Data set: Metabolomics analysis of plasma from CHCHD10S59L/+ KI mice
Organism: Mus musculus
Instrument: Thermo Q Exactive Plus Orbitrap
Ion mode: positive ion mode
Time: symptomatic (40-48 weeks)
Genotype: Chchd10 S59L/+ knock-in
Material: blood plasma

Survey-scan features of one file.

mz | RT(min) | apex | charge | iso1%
193.082 | 2.56 | 2.0e5 | - | -
175.149 | 2.56 | 1.9e5 | - | -
100.076 | 2.57 | 5.4e5 | - | -
271.093 | 2.57 | 3.0e5 | - | -
249.197 | 2.57 | 1.8e5 | - | -
103.051 | 2.57 | 1.3e6 | 1 | 4
312.131 | 2.57 | 8.5e5 | 1 | 16
263.075 | 2.57 | 2.7e5 | - | -
164.074 | 2.57 | 2.3e5 | - | -
86.024 | 2.57 | 2.1e5 | - | -
238.166 | 2.57 | 3.2e5 | - | -
260.075 | 2.57 | 2.4e5 | - | -
206.045 | 2.57 | 2.2e5 | - | -
258.280 | 2.58 | 2.0e5 | - | -
215.064 | 2.58 | 1.8e5 | - | -
241.083 | 2.59 | 5.2e5 | - | -
430.391 | 2.59 | 4.9e5 | 1 | 30
214.253 | 2.59 | 2.0e5 | - | -
139.043 | 2.60 | 2.4e5 | - | -
364.123 | 2.60 | 4.2e5 | - | -
396.385 | 2.60 | 3.1e5 | 1 | 26
269.117 | 2.60 | 2.2e5 | - | -
198.076 | 2.61 | 2.8e5 | - | -
224.059 | 2.61 | 2.6e5 | - | -
280.151 | 2.61 | 1.2e6 | 1 | 11
208.072 | 2.62 | 3.8e5 | 1 | 14
227.086 | 2.62 | 3.4e5 | - | -
416.355 | 2.63 | 4.3e5 | 1 | 29
451.158 | 2.63 | 3.4e5 | 1 | 23
335.197 | 2.63 | 2.8e5 | 1 | 23
284.332 | 2.63 | 8.2e5 | 1 | 21
125.071 | 2.65 | 1.8e5 | - | -
104.108 | 2.65 | 6.2e5 | - | -
328.104 | 2.65 | 5.0e5 | - | -
462.269 | 2.65 | 3.8e5 | - | -
394.370 | 2.65 | 3.2e5 | 1 | 31
496.340 | 2.65 | 2.8e5 | 1 | 47
110.061 | 2.65 | 2.5e5 | - | -
156.102 | 2.65 | 2.3e5 | - | -
520.340 | 2.65 | 2.3e5 | - | -
152.071 | 2.66 | 3.6e5 | - | -
167.074 | 2.66 | 3.2e5 | - | -
373.162 | 2.66 | 2.7e5 | 1 | 22
145.050 | 2.66 | 1.8e5 | - | -
528.345 | 2.67 | 3.5e5 | 1 | 34
345.232 | 2.67 | 1.4e6 | - | -
152.057 | 2.67 | 1.9e5 | - | -
480.279 | 2.68 | 4.6e5 | 1 | 29
533.327 | 2.68 | 1.3e6 | 1 | 34
516.300 | 2.68 | 6.0e5 | - | -
498.290 | 2.68 | 5.1e5 | - | -
372.260 | 2.68 | 4.7e5 | 1 | 24
629.545 | 2.68 | 3.9e5 | 1 | 28
625.521 | 2.69 | 4.5e5 | - | -
346.234 | 2.69 | 2.1e5 | - | -
290.297 | 2.69 | 1.8e5 | - | -
138.055 | 2.70 | 4.6e5 | 1 | 14
364.122 | 2.71 | 3.6e5 | - | -
626.525 | 2.71 | 2.1e5 | - | -
561.359 | 2.72 | 4.9e5 | 1 | 30
388.322 | 2.72 | 4.8e5 | 1 | 25
568.340 | 2.72 | 3.2e5 | - | -
403.363 | 2.72 | 1.9e5 | - | -
356.229 | 2.73 | 2.6e5 | 1 | 25
74.061 | 2.74 | 6.9e5 | - | -
402.359 | 2.74 | 6.7e5 | - | -
319.275 | 2.74 | 2.4e5 | - | -
356.353 | 2.76 | 4.4e5 | 1 | 25
274.275 | 2.76 | 2.5e5 | 1 | 22
544.340 | 2.77 | 3.6e5 | - | -
169.076 | 2.77 | 2.5e5 | - | -
517.304 | 2.77 | 1.8e5 | - | -
524.371 | 2.77 | 2.8e5 | - | -
307.264 | 2.77 | 2.1e5 | 1 | 25
522.355 | 2.79 | 2.8e5 | 1 | 32
131.163 | 2.79 | 2.3e5 | - | -
549.418 | 2.79 | 1.8e5 | - | -
254.160 | 2.80 | 6.4e5 | 1 | 10
231.085 | 2.80 | 2.3e5 | - | -
154.054 | 2.80 | 9.8e5 | - | -
257.304 | 2.80 | 7.1e5 | - | -
261.145 | 2.80 | 6.4e5 | 1 | 17
209.103 | 2.80 | 5.6e5 | 1 | 17
186.077 | 2.80 | 4.6e5 | - | -
199.111 | 2.80 | 2.7e5 | - | -
205.082 | 2.80 | 2.6e5 | - | -
599.505 | 2.81 | 6.7e5 | 1 | 44
126.055 | 2.81 | 2.4e5 | - | -
86.061 | 2.81 | 4.8e5 | - | -
74.061 | 2.82 | 6.9e5 | - | -
267.156 | 2.82 | 3.3e5 | - | -
222.098 | 2.82 | 8.5e5 | - | -
114.092 | 2.82 | 5.7e5 | - | -
204.087 | 2.82 | 9.1e5 | - | -
364.122 | 2.83 | 3.3e5 | - | -
210.088 | 2.83 | 2.0e5 | - | -
74.061 | 2.83 | 6.9e5 | - | -
114.092 | 2.83 | 5.9e5 | - | -
261.049 | 2.83 | 3.1e5 | - | -
192.124 | 2.83 | 2.0e5 | - | -
